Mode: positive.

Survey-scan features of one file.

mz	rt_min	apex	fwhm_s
573.500	17.09	5.6e1	9
611.628	17.09	4.8e1	4
528.534	17.09	3.6e1	7
870.767	17.09	3.0e1	6
507.461	17.09	2.6e1	4
391.277	17.09	2.4e1	8
102.093	17.09	2.3e1	6
149.931	17.09	2.0e1	12
186.150	17.09	1.9e1	5
665.652	17.10	6.4e1	4
520.480	17.10	6.3e1	12
583.577	17.10	5.6e1	5
523.490	17.10	5.2e1	4
726.660	17.10	4.1e1	4
146.980	17.10	3.9e1	10
625.526	17.10	3.5e1	6
519.471	17.10	3.4e1	5
500.508	17.10	3.1e1	8
666.815	17.10	2.3e1	5
447.895	17.10	1.5e1	6
684.626	17.11	6.4e1	8
598.522	17.11	4.8e1	4
494.457	17.11	4.0e1	5
605.904	17.11	3.4e1	3
368.383	17.11	3.1e1	3
149.928	17.11	1.9e1	5
763.789	17.11	1.6e1	5
657.596	17.12	6.8e1	15
744.710	17.12	4.3e1	6
733.732	17.12	2.9e1	7
452.409	17.12	2.5e1	7
643.580	17.12	6.8e1	6
687.646	17.12	6.4e1	7
399.303	17.12	6.0e1	4
545.477	17.12	3.3e1	4
530.838	17.12	3.2e1	6
470.462	17.12	2.7e1	11
597.490	17.12	2.7e1	6
102.127	17.12	1.6e1	21
702.670	17.13	7.2e1	14
714.672	17.13	5.6e1	3
634.865	17.13	5.2e1	3
544.486	17.13	4.1e1	7
401.933	17.13	3.4e1	4
499.495	17.13	2.0e1	12
656.602	17.14	7.5e1	15
586.519	17.14	6.6e1	7
625.631	17.14	6.1e1	7
770.836	17.14	5.1e1	3
523.495	17.14	5.0e1	12
547.482	17.14	4.9e1	6
730.690	17.14	4.8e1	5
521.473	17.14	4.4e1	11
509.479	17.14	3.8e1	18
493.445	17.14	2.9e1	7
326.872	17.14	2.8e1	7
438.385	17.14	2.5e1	7
566.877	17.15	7.0e1	4
572.517	17.15	7.0e1	4
547.497	17.15	4.6e1	4
599.517	17.15	4.6e1	5
422.338	17.15	4.6e1	6
480.450	17.15	3.7e1	3
605.892	17.15	3.4e1	3
773.769	17.15	3.2e1	10
503.423	17.15	2.9e1	4
502.427	17.15	2.8e1	9
589.535	17.16	7.5e1	8
670.611	17.16	6.5e1	4
532.473	17.16	6.2e1	6
558.492	17.16	5.4e1	4
697.625	17.16	5.0e1	4
555.549	17.16	4.6e1	3
701.669	17.16	4.4e1	3
441.298	17.16	3.7e1	5
741.863	17.16	3.1e1	10
489.395	17.16	2.4e1	4
483.466	17.16	1.9e1	6
600.538	17.17	7.0e1	12
537.509	17.17	6.7e1	19
640.573	17.17	6.6e1	6
539.528	17.17	6.4e1	11
655.578	17.17	6.2e1	7
498.492	17.17	5.5e1	14
694.707	17.17	5.2e1	5
717.665	17.17	4.7e1	4
570.479	17.17	3.9e1	5
492.443	17.17	3.8e1	9
726.688	17.17	3.3e1	3
517.429	17.17	3.1e1	3
752.691	17.17	3.0e1	10
767.726	17.17	2.7e1	5
526.412	17.17	2.1e1	3
447.907	17.17	1.9e1	4
479.428	17.17	1.9e1	6
677.651	17.17	7.6e1	6
535.492	17.17	5.8e1	6
556.566	17.17	5.5e1	7
742.715	17.17	3.7e1	5
740.673	17.17	3.4e1	5
530.842	17.17	3.0e1	4
497.482	17.17	3.0e1	5
469.923	17.18	5.0e1	22
541.551	17.18	3.7e1	6
575.398	17.18	3.7e1	3
543.464	17.18	3.5e1	11
456.451	17.18	1.8e1	4
659.611	17.19	7.6e1	10
736.531	17.19	7.2e1	5
615.556	17.19	6.3e1	5
643.569	17.19	5.8e1	4
712.662	17.19	4.4e1	14
326.878	17.19	3.8e1	2
507.453	17.19	3.4e1	5
102.086	17.19	2.2e1	5
1349.864	17.19	2.2e1	4
186.143	17.19	1.7e1	3
217.103	17.19	1.6e1	4
549.507	17.20	6.6e1	6
685.632	17.20	4.2e1	5
686.648	17.21	7.2e1	8
566.884	17.21	6.9e1	10
731.491	17.21	6.2e1	5
413.263	17.21	6.0e1	4
701.398	17.21	5.5e1	5
558.499	17.21	5.4e1	6
701.640	17.21	5.3e1	4
679.683	17.21	5.2e1	3
752.509	17.21	5.0e1	5
1083.773	17.21	4.4e1	6
545.467	17.21	3.8e1	7
802.768	17.21	3.3e1	4
906.813	17.21	3.1e1	4
673.874	17.21	2.9e1	3
774.561	17.21	2.5e1	4
974.791	17.21	2.2e1	5
575.524	17.22	7.2e1	9
753.426	17.22	6.1e1	7
469.926	17.22	4.9e1	5
737.537	17.22	4.7e1	6
497.476	17.22	3.8e1	6
509.485	17.22	3.7e1	4
488.370	17.22	2.5e1	4
1042.794	17.22	1.7e1	5
615.546	17.23	7.2e1	6
802.787	17.23	4.8e1	9
542.556	17.23	4.5e1	5
706.482	17.23	4.3e1	4
1348.875	17.23	3.6e1	6
758.708	17.23	3.2e1	6
702.416	17.23	3.0e1	6
313.233	17.23	2.5e1	12
672.622	17.23	7.6e1	6
555.555	17.23	5.4e1	7
683.615	17.23	5.0e1	5
494.467	17.23	4.8e1	10
728.700	17.23	4.1e1	6
504.444	17.23	3.8e1	10
737.737	17.23	2.6e1	3
429.313	17.23	2.6e1	5
706.701	17.24	6.5e1	3
629.567	17.24	6.5e1	7
702.852	17.24	6.3e1	10
665.662	17.24	6.3e1	10
583.581	17.24	5.3e1	4
570.466	17.24	4.1e1	9
619.428	17.24	2.8e1	9
537.904	17.24	2.5e1	3
149.929	17.24	2.4e1	4
532.377	17.24	1.9e1	6
539.514	17.25	6.6e1	5
680.678	17.25	6.4e1	3
752.716	17.25	2.5e1	4
589.541	17.26	7.1e1	5
512.509	17.26	6.7e1	23
657.606	17.26	6.4e1	5
611.626	17.26	5.2e1	7
738.684	17.26	3.4e1	7
514.522	17.26	3.4e1	5
516.444	17.26	3.0e1	10
520.484	17.27	6.6e1	5
714.684	17.27	5.0e1	4
469.915	17.27	4.2e1	3
505.441	17.27	3.1e1	22
423.340	17.27	2.7e1	5
782.743	17.27	2.2e1	6
447.892	17.27	1.5e1	7
603.557	17.28	7.5e1	8
838.829	17.28	5.6e1	6
770.829	17.28	5.5e1	8
541.537	17.28	4.9e1	3
666.815	17.28	3.6e1	6
466.418	17.28	3.3e1	4
768.729	17.28	2.9e1	3
408.355	17.28	1.8e1	3
597.588	17.28	6.5e1	5
687.640	17.28	6.4e1	6
639.635	17.28	5.4e1	3
710.649	17.28	5.3e1	8
547.497	17.28	4.4e1	3
